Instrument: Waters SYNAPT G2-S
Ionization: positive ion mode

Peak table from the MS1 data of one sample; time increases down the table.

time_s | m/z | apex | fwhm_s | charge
222 | 439.0513 | 8.5e2 | 7 | -
222 | 331.1341 | 7.0e2 | 11 | -
222 | 437.0368 | 6.3e2 | 7 | -
222 | 307.0791 | 5.1e2 | 16 | -
222 | 275.9897 | 2.9e2 | 9 | -
222 | 198.1834 | 2.6e2 | 12 | -
223 | 387.1573 | 2.4e2 | 24 | -
225 | 165.0531 | 1.3e3 | 11 | -
225 | 94.9646 | 2.3e2 | 18 | -
227 | 201.1082 | 3.5e2 | 5 | -
227 | 425.0431 | 2.3e2 | 16 | -
227 | 113.9390 | 2.1e2 | 8 | -
229 | 422.1320 | 5.9e2 | 8 | -
229 | 357.1477 | 3.7e2 | 18 | -
229 | 218.9282 | 2.7e2 | 24 | -
229 | 779.0549 | 1.9e2 | 8 | -
229 | 341.1160 | 1.8e2 | 12 | -
229 | 136.9207 | 1.5e2 | 21 | -
230 | 373.1205 | 3.1e2 | 11 | -
230 | 138.9722 | 2.3e2 | 15 | -
232 | 171.1476 | 2.0e2 | 45 | -
234 | 395.0710 | 8.2e2 | 9 | -
234 | 91.0534 | 5.6e2 | 13 | -
234 | 149.0589 | 5.1e2 | 17 | -
234 | 457.1062 | 4.8e2 | 8 | -
234 | 231.0145 | 3.9e2 | 12 | -
234 | 98.9743 | 3.1e2 | 20 | -
235 | 411.1605 | 1.2e3 | 13 | -
235 | 171.0979 | 8.0e2 | 11 | -
235 | 216.9786 | 3.4e2 | 35 | -
235 | 193.0478 | 1.2e2 | 17 | -
238 | 257.0971 | 1.0e3 | 13 | -
238 | 494.1050 | 7.6e2 | 6 | -
238 | 149.0224 | 3.9e2 | 19 | -
238 | 129.0536 | 2.7e2 | 16 | -
238 | 461.1954 | 2.0e2 | 14 | -
240 | 919.2411 | 9.5e2 | 8 | -
240 | 463.2107 | 7.2e2 | 11 | -
240 | 425.9791 | 1.9e2 | 16 | -
240 | 268.9086 | 1.5e2 | 19 | -
241 | 277.0937 | 6.7e2 | 10 | -
241 | 231.0981 | 2.8e2 | 8 | -
241 | 114.9704 | 2.8e2 | 18 | -
241 | 627.1530 | 2.4e2 | 6 | -
241 | 383.1272 | 1.9e2 | 16 | -
243 | 85.0275 | 2.4e2 | 8 | -
245 | 415.2505 | 1.1e3 | 5 | -
245 | 479.1843 | 6.2e2 | 10 | -
245 | 453.2068 | 5.3e2 | 6 | -
245 | 150.1270 | 3.1e2 | 26 | -
245 | 488.1022 | 1.6e2 | 14 | -
246 | 413.1751 | 3.3e2 | 11 | -
246 | 145.9285 | 2.1e2 | 26 | -
248 | 689.3125 | 9.8e2 | 5 | -
249 | 931.2418 | 5.4e2 | 7 | -
249 | 369.1129 | 2.5e2 | 22 | -
251 | 293.0989 | 1.3e3 | 11 | -
251 | 787.2234 | 7.0e2 | 9 | -
251 | 494.0983 | 5.0e2 | 7 | -
251 | 971.2354 | 4.5e2 | 7 | -
251 | 495.1428 | 3.9e2 | 12 | -
253 | 949.2561 | 3.0e2 | 10 | -
253 | 172.1103 | 1.3e2 | 28 | -
255 | 411.1950 | 1.1e3 | 11 | -
255 | 335.0731 | 7.1e2 | 15 | -
255 | 199.0922 | 3.5e2 | 8 | -
255 | 301.0724 | 2.8e2 | 26 | -
255 | 97.0274 | 1.9e2 | 13 | -
255 | 399.1595 | 1.3e2 | 13 | -
257 | 433.1421 | 9.8e2 | 9 | -
257 | 439.0975 | 6.1e2 | 9 | -
257 | 425.1393 | 3.7e2 | 20 | -
259 | 371.1644 | 1.2e3 | 20 | -
259 | 987.2671 | 1.1e3 | 11 | 1
259 | 85.0282 | 4.8e2 | 13 | -
259 | 387.1382 | 4.7e2 | 20 | -
259 | 149.0954 | 2.6e2 | 13 | -
259 | 259.1493 | 2.6e2 | 11 | -
259 | 180.0366 | 1.4e2 | 16 | -
262 | 145.0275 | 1.1e3 | 9 | -
262 | 502.1178 | 7.1e2 | 11 | -
262 | 498.1693 | 6.9e2 | 9 | -
262 | 373.1403 | 6.4e2 | 11 | -
262 | 493.1136 | 6.3e2 | 11 | -
262 | 223.0591 | 3.3e2 | 10 | -
262 | 457.2350 | 1.5e2 | 15 | -
264 | 493.2015 | 6.5e2 | 14 | -
264 | 102.0124 | 3.6e2 | 45 | -
264 | 261.1281 | 2.6e2 | 39 | -
264 | 453.2044 | 2.5e2 | 16 | -
266 | 485.1966 | 7.8e2 | 7 | -
266 | 549.2095 | 4.6e2 | 24 | -
266 | 175.1101 | 3.3e2 | 9 | -
266 | 104.0078 | 3.2e2 | 55 | -
266 | 137.9629 | 2.4e2 | 46 | -
266 | 161.0945 | 1.6e2 | 43 | -
266 | 97.9619 | 1.4e2 | 14 | -
268 | 250.1391 | 6.8e2 | 11 | -
268 | 489.2240 | 3.7e2 | 11 | -
268 | 201.9535 | 3.2e2 | 51 | -
